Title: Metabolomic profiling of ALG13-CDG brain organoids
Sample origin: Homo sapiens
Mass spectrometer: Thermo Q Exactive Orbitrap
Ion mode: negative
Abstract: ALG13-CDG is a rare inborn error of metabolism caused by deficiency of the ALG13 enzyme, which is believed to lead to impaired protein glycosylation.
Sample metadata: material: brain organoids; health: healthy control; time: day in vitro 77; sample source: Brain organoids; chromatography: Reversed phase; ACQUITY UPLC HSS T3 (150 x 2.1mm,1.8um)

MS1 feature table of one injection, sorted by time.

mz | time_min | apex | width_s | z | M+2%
119.035 | 12.25 | 5.1e6 | 10 | - | -
414.097 | 12.26 | 1.8e6 | 10 | 1 | -
412.082 | 12.26 | 6.4e5 | 10 | - | -
444.033 | 12.26 | 6.1e5 | 15 | - | -
130.944 | 12.27 | 1.2e7 | 2 | - | -
309.112 | 12.27 | 5.7e5 | 9 | - | -
96.970 | 12.28 | 7.9e6 | 3 | - | -
171.066 | 12.28 | 1.0e6 | 115 | - | -
130.944 | 12.29 | 1.3e7 | 2 | - | -
218.140 | 12.29 | 9.9e6 | 98 | - | -
343.040 | 12.30 | 7.7e5 | 14 | - | -
130.944 | 12.31 | 1.2e7 | 2 | - | -
693.118 | 12.31 | 1.6e6 | 10 | - | -
428.059 | 12.32 | 1.2e6 | 16 | - | -
99.045 | 12.38 | 3.6e6 | 52 | - | -
102.028 | 12.38 | 1.5e6 | 39 | - | -
496.268 | 12.40 | 7.3e5 | 14 | 1 | -
183.027 | 12.43 | 2.4e6 | 39 | - | -
127.040 | 12.43 | 1.1e6 | 64 | - | -
198.017 | 12.44 | 5.0e6 | 13 | 1 | -
259.022 | 12.44 | 2.1e6 | 30 | - | -
219.143 | 12.45 | 1.1e6 | 190 | - | -
192.034 | 12.45 | 6.0e5 | 11 | - | -
155.002 | 12.46 | 7.1e6 | 26 | - | -
114.092 | 12.46 | 3.1e6 | 73 | 1 | -
87.046 | 12.49 | 9.5e5 | 8 | - | -
147.030 | 12.53 | 7.1e6 | 3 | - | -
204.981 | 12.57 | 8.9e5 | 10 | - | -
103.040 | 12.58 | 1.2e7 | 2 | - | -
229.033 | 12.61 | 4.0e6 | 10 | - | -
75.009 | 12.61 | 4.0e6 | 13 | - | -
71.014 | 12.61 | 2.2e6 | 11 | - | -
280.049 | 12.61 | 5.9e5 | 9 | - | -
243.018 | 12.61 | 5.7e5 | 9 | - | -
130.944 | 12.62 | 1.0e7 | 4 | - | -
103.040 | 12.63 | 1.3e7 | 9 | - | -
115.004 | 12.67 | 1.5e6 | 20 | - | -
144.067 | 12.68 | 1.7e6 | 39 | 1 | -
181.051 | 12.70 | 1.4e7 | 11 | 1 | -
188.093 | 12.76 | 1.3e6 | 45 | 1 | -
200.002 | 12.76 | 9.7e5 | 10 | - | -
130.944 | 12.82 | 1.2e7 | 14 | - | -
155.002 | 12.82 | 7.5e6 | 6 | - | -
87.009 | 12.86 | 1.1e7 | 12 | - | -
173.082 | 12.86 | 3.9e6 | 21 | - | -
154.087 | 12.86 | 3.6e6 | 68 | - | -
174.023 | 12.86 | 6.3e5 | 12 | - | -
122.061 | 12.86 | 5.9e5 | 254 | - | -
175.098 | 12.86 | 5.6e5 | 58 | - | -
155.002 | 12.90 | 7.4e6 | 27 | - | -
176.039 | 12.98 | 3.4e6 | 10 | 1 | 5
143.071 | 12.99 | 1.6e6 | 24 | - | -
246.171 | 12.99 | 6.0e5 | 69 | - | -
141.056 | 13.02 | 1.2e6 | 20 | - | -
117.056 | 13.04 | 9.2e6 | 3 | - | -
87.009 | 13.05 | 1.1e7 | 6 | - | -
119.035 | 13.05 | 5.6e6 | 22 | - | -
103.004 | 13.05 | 2.6e6 | 21 | - | -
158.082 | 13.05 | 2.2e6 | 39 | - | -
89.049 | 13.06 | 7.8e5 | 61 | - | -
274.166 | 13.07 | 8.4e5 | 21 | - | -
186.974 | 13.07 | 6.2e5 | 76 | - | -
254.078 | 13.08 | 2.2e6 | 10 | - | -
169.017 | 13.09 | 1.4e6 | 203 | - | -
130.944 | 13.10 | 1.2e7 | 11 | - | -
156.103 | 13.10 | 3.8e6 | 254 | - | -
172.098 | 13.10 | 3.5e6 | 152 | 1 | -
94.981 | 13.10 | 3.1e6 | 113 | - | -
169.048 | 13.11 | 3.8e6 | 56 | - | -
130.944 | 13.12 | 1.1e7 | 2 | - | -
117.019 | 13.12 | 6.8e6 | 18 | - | -
112.986 | 13.12 | 6.1e6 | 10 | - | -
108.996 | 13.12 | 1.5e6 | 108 | - | -
189.041 | 13.12 | 7.1e5 | 9 | - | -
117.019 | 13.16 | 1.3e7 | 2 | - | -
87.009 | 13.16 | 9.2e6 | 3 | - | -
130.944 | 13.17 | 1.2e7 | 4 | - | -
199.059 | 13.18 | 7.6e5 | 13 | - | -
118.059 | 13.20 | 1.7e6 | 13 | - | -
112.986 | 13.23 | 1.1e7 | 8 | - | -
172.062 | 13.24 | 1.2e7 | 10 | 1 | -
130.944 | 13.25 | 9.9e6 | 5 | - | -
112.986 | 13.27 | 1.7e7 | 2 | - | -
141.056 | 13.27 | 9.2e5 | 5 | - | -
275.088 | 13.28 | 8.6e5 | 18 | - | -
99.009 | 13.29 | 3.1e6 | 16 | - | -
221.004 | 13.29 | 7.7e5 | 14 | - | -
73.030 | 13.30 | 4.7e6 | 15 | 1 | -
199.022 | 13.30 | 3.0e6 | 14 | - | -
250.039 | 13.31 | 2.9e6 | 10 | 1 | 5
139.001 | 13.31 | 9.8e5 | 13 | - | -
178.018 | 13.31 | 8.4e5 | 12 | - | -
130.944 | 13.32 | 9.0e6 | 3 | - | -
145.992 | 13.32 | 3.2e6 | 13 | - | -
243.081 | 13.32 | 5.9e5 | 9 | - | -
119.035 | 13.33 | 4.3e6 | 4 | - | -
257.028 | 13.33 | 5.9e5 | 11 | - | -
200.039 | 13.36 | 8.7e5 | 11 | - | -
252.994 | 13.37 | 6.6e5 | 9 | - | -
116.929 | 13.38 | 1.4e7 | 3 | - | -
261.072 | 13.38 | 2.7e6 | 17 | - | -
194.989 | 13.38 | 1.9e6 | 13 | - | -
174.986 | 13.38 | 1.7e6 | 14 | - | -
231.012 | 13.38 | 1.2e6 | 9 | - | -
252.088 | 13.38 | 1.2e6 | 11 | 1 | -
216.944 | 13.38 | 6.3e5 | 14 | - | -
212.911 | 13.39 | 5.9e6 | 13 | - | -
226.978 | 13.39 | 5.1e6 | 10 | 1 | -
113.989 | 13.39 | 2.0e6 | 12 | - | -
141.056 | 13.39 | 7.9e5 | 6 | - | -
112.988 | 13.40 | 5.6e5 | 7 | - | -
130.944 | 13.41 | 8.9e6 | 4 | - | -
213.911 | 13.41 | 6.3e5 | 13 | - | -
611.145 | 13.42 | 8.0e6 | 13 | 1 | 8
633.127 | 13.42 | 1.1e6 | 13 | 1 | -
155.002 | 13.45 | 5.5e6 | 2 | - | -
247.057 | 13.45 | 2.5e6 | 14 | 1 | -
305.068 | 13.45 | 2.5e6 | 3 | 2 | -
188.056 | 13.45 | 8.5e5 | 13 | - | -
212.075 | 13.46 | 1.3e7 | 73 | - | -
116.929 | 13.47 | 1.6e7 | 4 | - | -
133.014 | 13.48 | 5.3e6 | 24 | - | -
212.075 | 13.51 | 1.1e7 | 2 | - | -
338.066 | 13.51 | 1.1e6 | 11 | 1 | -
119.035 | 13.53 | 5.8e6 | 25 | - | -
155.002 | 13.54 | 6.1e6 | 6 | - | -
130.944 | 13.55 | 1.0e7 | 9 | - | -
115.040 | 13.55 | 8.5e6 | 9 | - | -
258.207 | 13.55 | 5.6e5 | 59 | - | -
115.040 | 13.60 | 1.2e7 | 3 | - | -
190.054 | 13.60 | 6.3e6 | 3 | - | -
191.020 | 13.60 | 9.2e5 | 48 | - | -
130.944 | 13.61 | 1.0e7 | 8 | - | -
99.006 | 13.61 | 6.2e5 | 86 | - | -
132.030 | 13.62 | 1.6e6 | 13 | - | -
210.029 | 13.63 | 3.2e6 | 13 | - | -
175.036 | 13.63 | 2.6e6 | 12 | 1 | -
232.010 | 13.63 | 6.3e5 | 13 | - | -
190.054 | 13.66 | 1.2e7 | 9 | 1 | 4
115.040 | 13.67 | 1.7e7 | 6 | - | -
236.023 | 13.67 | 1.7e6 | 12 | 1 | -
188.093 | 13.69 | 7.2e5 | 24 | - | -
147.030 | 13.70 | 1.7e7 | 6 | - | -
155.002 | 13.70 | 6.6e6 | 30 | - | -
145.087 | 13.71 | 3.0e6 | 34 | - | -
113.022 | 13.71 | 1.3e6 | 110 | - | -
536.069 | 13.71 | 7.1e5 | 10 | 1 | -
115.004 | 13.73 | 3.7e6 | 6 | - | -
130.944 | 13.74 | 1.0e7 | 70 | - | -
228.197 | 13.74 | 5.9e5 | 54 | - | -
129.019 | 13.76 | 5.7e6 | 7 | - | -
161.046 | 13.78 | 1.4e7 | 3 | - | -
131.035 | 13.78 | 4.7e6 | 17 | 1 | -
71.014 | 13.79 | 5.8e5 | 6 | - | -
115.004 | 13.80 | 1.4e7 | 4 | - | -
212.075 | 13.83 | 1.2e7 | 19 | - | -
262.039 | 13.83 | 7.8e5 | 17 | - | -
236.999 | 13.84 | 7.4e5 | 13 | - | -
129.019 | 13.85 | 1.5e7 | 7 | - | -
179.035 | 13.85 | 5.6e5 | 20 | - | -
215.017 | 13.86 | 2.2e6 | 13 | 1 | -
163.050 | 13.86 | 1.2e6 | 11 | - | -
85.030 | 13.86 | 9.1e5 | 37 | - | -
289.017 | 13.86 | 5.7e5 | 10 | - | -
99.045 | 13.87 | 3.8e6 | 13 | 1 | -
71.014 | 13.87 | 1.0e6 | 5 | - | -
147.027 | 13.87 | 7.7e5 | 4 | - | -
147.033 | 13.87 | 6.0e5 | 11 | - | -
174.041 | 13.89 | 7.4e6 | 2 | - | -
613.140 | 13.89 | 6.4e6 | 9 | 1 | 6
243.048 | 13.89 | 2.1e6 | 11 | 1 | -
260.970 | 13.89 | 1.2e6 | 14 | - | -
162.049 | 13.90 | 6.6e6 | 12 | - | -
323.098 | 13.90 | 6.0e5 | 6 | - | -
212.075 | 13.91 | 1.3e7 | 7 | - | -
183.027 | 13.91 | 9.6e5 | 13 | - | -
154.996 | 13.91 | 5.7e5 | 13 | - | -
169.012 | 13.92 | 2.3e6 | 22 | 1 | -
163.025 | 13.92 | 1.0e6 | 26 | - | -
116.929 | 13.94 | 1.1e7 | 3 | - | -
229.033 | 13.94 | 1.1e6 | 12 | - | -
119.035 | 13.95 | 5.5e6 | 11 | - | -
218.140 | 13.95 | 4.6e6 | 7 | - | -
71.014 | 13.95 | 9.9e5 | 13 | - | -
271.043 | 13.97 | 6.1e5 | 12 | - | -
133.017 | 13.98 | 2.2e6 | 10 | - | -
373.099 | 13.98 | 8.2e5 | 11 | - | -
175.044 | 13.99 | 1.1e7 | 3 | - | -
147.033 | 13.99 | 7.3e5 | 13 | - | -
197.043 | 14.00 | 2.7e6 | 40 | - | -
246.955 | 14.00 | 1.0e6 | 16 | - | -
188.056 | 14.00 | 4.8e6 | 3 | - | -
273.966 | 14.00 | 4.0e6 | 3 | - | -
232.939 | 14.00 | 2.8e6 | 19 | - | -
587.030 | 14.00 | 1.0e6 | 9 | - | -
604.070 | 14.01 | 2.6e6 | 9 | 1 | -
147.020 | 14.03 | 6.7e5 | 5 | - | -
565.048 | 14.04 | 1.3e7 | 11 | 1 | 5
188.056 | 14.04 | 1.2e7 | 2 | - | -
256.044 | 14.06 | 3.5e6 | 14 | 1 | -
